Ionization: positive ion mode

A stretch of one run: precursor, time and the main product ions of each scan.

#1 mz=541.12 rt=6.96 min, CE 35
mz: 182.17,252.24,280.92,298.47,339.08,339.73,343.87,358.10,411.99,423.90,460.08,460.71,475.06,522.78
rel_int: 0.133,0.047,0.074,0.287,0.156,0.083,1.000,0.064,0.054,0.224,0.382,0.593,0.184,0.092

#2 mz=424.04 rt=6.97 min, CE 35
mz: 182.07,225.27,247.36,307.41,309.96,331.08,343.74,348.22,388.36,396.00,405.70
rel_int: 0.079,0.047,0.428,0.093,0.159,0.297,1.000,0.067,0.188,0.408,0.170

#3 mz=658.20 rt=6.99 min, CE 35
mz: 196.39,267.27,270.26,359.08,397.00,416.24,431.15,437.26,477.64,483.41,522.96,612.11,640.37,641.44
rel_int: 0.338,0.116,0.372,0.191,0.236,0.215,0.099,0.130,0.359,0.161,0.152,0.171,1.000,0.749

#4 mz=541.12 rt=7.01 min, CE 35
mz: 243.12,304.77,329.09,338.98,343.88,367.23,378.49,379.16,394.91,412.21,460.72,477.22,524.26
rel_int: 0.298,0.054,0.044,0.525,1.000,0.039,0.072,0.228,0.031,0.056,0.874,0.057,0.044

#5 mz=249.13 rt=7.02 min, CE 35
mz: 72.19,118.14,173.09
rel_int: 0.029,1.000,0.045

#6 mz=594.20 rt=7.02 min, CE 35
mz: 332.99,333.96,349.05,351.87,381.19,382.11,395.36,396.57,413.50,414.27,476.85,549.82,575.59,578.38
rel_int: 0.195,0.172,0.230,0.475,1.000,0.817,0.127,0.339,0.201,0.107,0.299,0.609,0.132,0.408

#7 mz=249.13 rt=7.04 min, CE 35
mz: 72.25,115.11,118.12,173.01
rel_int: 0.030,0.028,1.000,0.071

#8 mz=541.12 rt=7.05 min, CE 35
mz: 182.13,310.75,335.15,338.94,343.95,349.25,365.12,395.88,423.66,460.52,496.92,504.90,511.45,524.47
rel_int: 0.095,0.050,0.072,0.210,0.646,0.100,0.104,0.083,0.077,1.000,0.107,0.062,0.050,0.060

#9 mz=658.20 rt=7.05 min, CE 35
mz: 195.19,379.96,397.97,416.08,435.54,437.07,437.88,466.22,474.36,477.82,482.04,483.03,495.79,640.17
rel_int: 0.097,0.046,0.090,0.072,0.044,0.064,0.038,0.052,0.061,1.000,0.102,0.074,0.133,0.075

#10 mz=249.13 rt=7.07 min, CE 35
mz: 72.24,115.12,117.10,118.14,173.00
rel_int: 0.029,0.043,0.022,1.000,0.135

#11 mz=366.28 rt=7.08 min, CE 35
mz: 160.27,162.17,178.91,203.15,204.06,218.90,237.15,249.14,278.17,301.94,305.99,321.98,330.11,348.24
rel_int: 0.023,0.036,0.110,0.035,0.049,0.027,0.123,1.000,0.031,0.030,0.056,0.050,0.037,0.040

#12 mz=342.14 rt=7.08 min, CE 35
mz: 118.20,144.18,205.14,206.93,241.17,274.02,279.34,289.13,297.41,310.08,318.58,323.94,325.11,326.20
rel_int: 1.000,0.196,0.025,0.027,0.042,0.513,0.026,0.031,0.022,0.760,0.031,0.198,0.029,0.043

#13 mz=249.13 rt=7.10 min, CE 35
mz: 72.16,115.16,116.98,118.11,172.44,173.13,231.03
rel_int: 0.031,0.072,0.025,1.000,0.025,0.217,0.031

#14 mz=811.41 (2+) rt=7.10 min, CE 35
mz: 665.73,666.52,679.92,680.55,723.00,728.58,736.75,737.56,788.24,793.30,794.13,1164.60,1165.58,1222.56
rel_int: 0.055,0.155,0.250,0.326,0.107,0.051,1.000,0.217,0.178,0.061,0.071,0.123,0.157,0.057

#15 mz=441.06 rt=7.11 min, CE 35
mz: 283.86,307.01,312.23,322.56,343.78,351.11,366.22,377.08,394.29,394.93,405.23,408.97,423.16,423.95
rel_int: 0.046,1.000,0.112,0.041,0.196,0.052,0.032,0.428,0.041,0.044,0.042,0.040,0.354,0.229

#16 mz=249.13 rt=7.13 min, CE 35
mz: 72.22,101.01,115.05,117.02,118.14,173.09,175.05,231.09
rel_int: 0.030,0.024,0.120,0.047,1.000,0.368,0.021,0.057

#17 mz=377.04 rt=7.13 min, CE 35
mz: 308.01,309.01
rel_int: 0.302,1.000

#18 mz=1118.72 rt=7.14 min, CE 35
mz: 721.55
rel_int: 1.000

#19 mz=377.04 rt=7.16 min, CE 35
mz: 308.05,309.00
rel_int: 0.413,1.000

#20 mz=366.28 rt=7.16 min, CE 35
mz: 173.17,179.21,203.11,204.19,219.27,237.19,247.06,249.13,291.16,320.20,322.15,348.17,351.61,356.54
rel_int: 0.071,0.040,0.053,0.041,0.053,0.049,0.029,1.000,0.022,0.021,0.036,0.030,0.028,0.027

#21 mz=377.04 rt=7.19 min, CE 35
mz: 308.02,309.05
rel_int: 0.313,1.000

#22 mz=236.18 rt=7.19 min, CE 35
mz: 86.15,87.16
rel_int: 1.000,0.590

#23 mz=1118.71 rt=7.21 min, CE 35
mz: 1005.69,1087.25
rel_int: 0.167,1.000

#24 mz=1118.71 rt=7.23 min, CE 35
mz: 500.77
rel_int: 1.000

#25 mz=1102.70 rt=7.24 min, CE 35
mz: 339.16,485.34,486.29,607.31,647.24,648.34,665.29,666.30,891.70,892.47,1043.41,1044.52,1083.59,1084.63
rel_int: 0.083,0.203,0.172,0.085,0.315,0.156,1.000,0.666,0.070,0.095,0.138,0.255,0.157,0.347

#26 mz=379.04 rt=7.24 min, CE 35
mz: 309.98,310.96
rel_int: 0.306,1.000

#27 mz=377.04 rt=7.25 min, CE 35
mz: 307.96,308.97
rel_int: 0.315,1.000

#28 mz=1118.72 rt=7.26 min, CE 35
mz: 1086.82,1091.72
rel_int: 1.000,0.518

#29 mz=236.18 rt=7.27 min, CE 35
mz: 86.13,87.15
rel_int: 1.000,0.538

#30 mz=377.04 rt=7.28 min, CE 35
mz: 308.00,309.01
rel_int: 0.317,1.000

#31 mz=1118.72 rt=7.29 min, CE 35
mz: 553.28,758.94,795.48
rel_int: 1.000,0.079,0.295

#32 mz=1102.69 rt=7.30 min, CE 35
mz: 485.29,486.35,487.26,598.46,647.29,648.32,665.28,666.26,745.87,891.68,892.66,971.43,1044.46,1084.59
rel_int: 0.160,0.183,0.067,0.062,0.236,0.217,0.553,1.000,0.085,0.061,0.125,0.135,0.274,0.349

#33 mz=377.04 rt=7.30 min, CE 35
mz: 308.00,309.00
rel_int: 0.309,1.000

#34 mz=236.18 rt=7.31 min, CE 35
mz: 86.16,87.17
rel_int: 1.000,0.629

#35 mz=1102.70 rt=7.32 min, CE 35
mz: 485.25,486.22,607.19,647.29,648.37,665.30,666.37,891.58,892.46,971.49,1043.42,1044.43,1083.49,1084.61
rel_int: 0.234,0.167,0.105,0.273,0.187,1.000,0.596,0.068,0.132,0.080,0.106,0.129,0.161,0.285

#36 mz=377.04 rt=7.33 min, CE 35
mz: 307.97,308.96
rel_int: 0.286,1.000

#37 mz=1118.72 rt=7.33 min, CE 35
mz: 663.49,907.44
rel_int: 0.298,1.000

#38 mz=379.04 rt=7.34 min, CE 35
mz: 310.00,310.95
rel_int: 0.312,1.000

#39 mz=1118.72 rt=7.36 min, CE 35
mz: 990.45
rel_int: 1.000

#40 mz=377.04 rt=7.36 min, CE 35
mz: 308.01,308.99
rel_int: 0.316,1.000

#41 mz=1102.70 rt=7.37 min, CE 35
mz: 339.10,485.30,486.32,504.27,607.25,647.28,648.29,665.31,666.38,892.37,1043.35,1044.43,1083.83,1084.61
rel_int: 0.091,0.257,0.217,0.089,0.135,0.314,0.269,0.905,1.000,0.143,0.092,0.371,0.162,0.435

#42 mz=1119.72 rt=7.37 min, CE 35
mz: 667.02,927.06,1069.58,1088.11
rel_int: 0.292,0.355,0.476,1.000

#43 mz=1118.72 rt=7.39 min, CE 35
mz: 557.29,665.04,948.71,1090.44,1091.39
rel_int: 1.000,0.386,0.459,0.260,0.287

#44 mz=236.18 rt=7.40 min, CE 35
mz: 86.13,87.15
rel_int: 1.000,0.636

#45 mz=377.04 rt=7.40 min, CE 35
mz: 308.02,309.09
rel_int: 0.314,1.000

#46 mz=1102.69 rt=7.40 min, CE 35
mz: 339.16,485.28,486.20,607.27,647.25,648.31,665.26,666.37,891.43,892.42,1043.47,1044.52,1083.56,1084.60
rel_int: 0.075,0.205,0.163,0.102,0.303,0.161,1.000,0.499,0.070,0.083,0.178,0.121,0.234,0.255

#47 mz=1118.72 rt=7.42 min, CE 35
mz: 648.54,1086.70
rel_int: 0.792,1.000

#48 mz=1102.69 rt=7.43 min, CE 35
mz: 339.30,485.29,486.25,607.25,608.29,647.23,648.34,665.22,666.30,892.38,989.53,1044.51,1083.67,1084.66
rel_int: 0.080,0.227,0.176,0.098,0.088,0.271,0.191,1.000,0.790,0.109,0.076,0.187,0.171,0.355

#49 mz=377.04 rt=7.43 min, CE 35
mz: 307.97,308.95
rel_int: 0.295,1.000

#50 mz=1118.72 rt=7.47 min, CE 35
mz: 587.75,1043.17,1087.28
rel_int: 0.086,1.000,0.374

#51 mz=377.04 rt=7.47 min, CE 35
mz: 308.06,308.99
rel_int: 0.383,1.000

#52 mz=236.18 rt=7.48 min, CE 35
mz: 86.18,87.24
rel_int: 1.000,0.533

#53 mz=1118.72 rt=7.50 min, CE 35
mz: 667.45,668.61,877.54,1100.76
rel_int: 0.308,1.000,0.124,0.751

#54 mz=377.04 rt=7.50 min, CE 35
mz: 308.15,309.01
rel_int: 0.482,1.000

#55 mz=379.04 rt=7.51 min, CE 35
mz: 309.98,310.96
rel_int: 0.344,1.000

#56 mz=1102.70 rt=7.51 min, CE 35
mz: 485.34,486.31,487.26,608.40,647.29,648.27,665.23,666.34,892.24,971.35,1043.65,1044.47,1083.63,1084.68
rel_int: 0.149,0.195,0.078,0.085,0.213,0.288,0.831,1.000,0.117,0.201,0.092,0.208,0.081,0.461

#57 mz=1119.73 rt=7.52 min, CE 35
mz: 895.86,962.89
rel_int: 0.998,1.000

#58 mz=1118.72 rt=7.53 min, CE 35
mz: 667.52,896.79,1060.71
rel_int: 0.434,0.513,1.000

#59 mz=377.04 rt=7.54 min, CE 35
mz: 308.14,309.03
rel_int: 0.448,1.000

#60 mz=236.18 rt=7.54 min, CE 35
mz: 86.13,87.14
rel_int: 1.000,0.605

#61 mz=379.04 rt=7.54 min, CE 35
mz: 310.00,311.00
rel_int: 0.291,1.000

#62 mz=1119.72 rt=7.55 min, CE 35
mz: 449.26
rel_int: 1.000

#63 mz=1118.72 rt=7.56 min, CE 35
mz: 665.42,927.50
rel_int: 1.000,0.704

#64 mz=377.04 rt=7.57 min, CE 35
mz: 308.11,309.04
rel_int: 0.383,1.000

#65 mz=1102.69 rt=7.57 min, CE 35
mz: 339.14,485.35,486.32,608.33,647.31,648.28,665.26,666.28,892.39,893.39,1043.69,1044.45,1083.59,1084.65
rel_int: 0.082,0.283,0.257,0.077,0.277,0.324,1.000,0.961,0.215,0.077,0.097,0.273,0.196,0.357

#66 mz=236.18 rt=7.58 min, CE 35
mz: 86.13,87.22
rel_int: 1.000,0.559

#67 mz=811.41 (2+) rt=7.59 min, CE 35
mz: 666.21,680.24,681.05,722.72,728.08,736.75,737.55,788.32,793.96,802.14,1164.60,1165.58,1166.49,1222.63
rel_int: 0.123,0.504,0.120,0.091,0.074,1.000,0.205,0.173,0.084,0.048,0.109,0.141,0.054,0.058

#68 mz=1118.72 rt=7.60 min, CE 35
mz: 1047.04
rel_int: 1.000

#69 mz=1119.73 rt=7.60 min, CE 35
mz: 554.70,621.49,695.73,1038.22,1092.63
rel_int: 0.074,0.365,0.281,0.419,1.000

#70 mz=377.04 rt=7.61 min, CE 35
mz: 307.95,308.97
rel_int: 0.321,1.000

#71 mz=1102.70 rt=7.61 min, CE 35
mz: 485.25,486.25,607.27,608.36,647.25,648.36,665.25,666.26,892.38,970.49,971.55,1044.43,1083.68,1084.63
rel_int: 0.246,0.336,0.104,0.123,0.297,0.254,0.984,1.000,0.126,0.070,0.100,0.249,0.157,0.415

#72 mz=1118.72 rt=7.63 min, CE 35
mz: 732.66
rel_int: 1.000

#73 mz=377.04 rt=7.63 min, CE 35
mz: 307.99,309.04
rel_int: 0.319,1.000

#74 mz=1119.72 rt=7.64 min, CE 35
mz: 1070.46
rel_int: 1.000

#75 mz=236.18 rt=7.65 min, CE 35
mz: 86.13,87.12
rel_int: 1.000,0.568

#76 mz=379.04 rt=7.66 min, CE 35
mz: 310.08,310.97
rel_int: 0.414,1.000

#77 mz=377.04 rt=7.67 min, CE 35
mz: 307.94,309.02
rel_int: 0.308,1.000

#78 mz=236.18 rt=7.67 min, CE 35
mz: 86.14,87.25
rel_int: 1.000,0.606

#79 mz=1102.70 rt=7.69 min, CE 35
mz: 485.30,486.30,607.29,647.28,648.37,665.26,666.35,892.31,893.29,989.38,1043.43,1044.51,1083.55,1084.61
rel_int: 0.236,0.141,0.101,0.266,0.228,1.000,0.687,0.134,0.069,0.077,0.092,0.181,0.206,0.307

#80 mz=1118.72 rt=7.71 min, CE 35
mz: 609.27,682.16,1072.13
rel_int: 0.207,0.461,1.000

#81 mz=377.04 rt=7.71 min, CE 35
mz: 308.00,308.98
rel_int: 0.319,1.000

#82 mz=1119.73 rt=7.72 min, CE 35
mz: 1091.70
rel_int: 1.000

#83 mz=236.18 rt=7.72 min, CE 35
mz: 86.14,87.18
rel_int: 1.000,0.564

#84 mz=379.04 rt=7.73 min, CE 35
mz: 309.92,310.94
rel_int: 0.305,1.000

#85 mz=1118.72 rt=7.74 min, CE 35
mz: 615.18,957.82
rel_int: 1.000,0.356

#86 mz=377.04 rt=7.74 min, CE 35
mz: 308.01,309.00
rel_int: 0.369,1.000

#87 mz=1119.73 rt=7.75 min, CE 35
mz: 602.15,875.30,878.52,948.81,1075.79
rel_int: 0.320,0.569,0.488,1.000,0.312

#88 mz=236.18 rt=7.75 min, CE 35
mz: 86.16,87.14
rel_int: 1.000,0.529

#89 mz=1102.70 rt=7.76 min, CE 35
mz: 339.08,485.26,486.26,487.18,607.33,647.27,648.37,665.31,666.30,892.50,893.40,971.52,1044.39,1084.39
rel_int: 0.062,0.155,0.177,0.063,0.096,0.246,0.243,0.759,1.000,0.094,0.085,0.083,0.258,0.518

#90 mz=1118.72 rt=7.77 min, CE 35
mz: 403.38,631.54,667.10,924.58
rel_int: 0.098,0.765,0.120,1.000

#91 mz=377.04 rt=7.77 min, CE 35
mz: 307.99,309.00
rel_int: 0.299,1.000
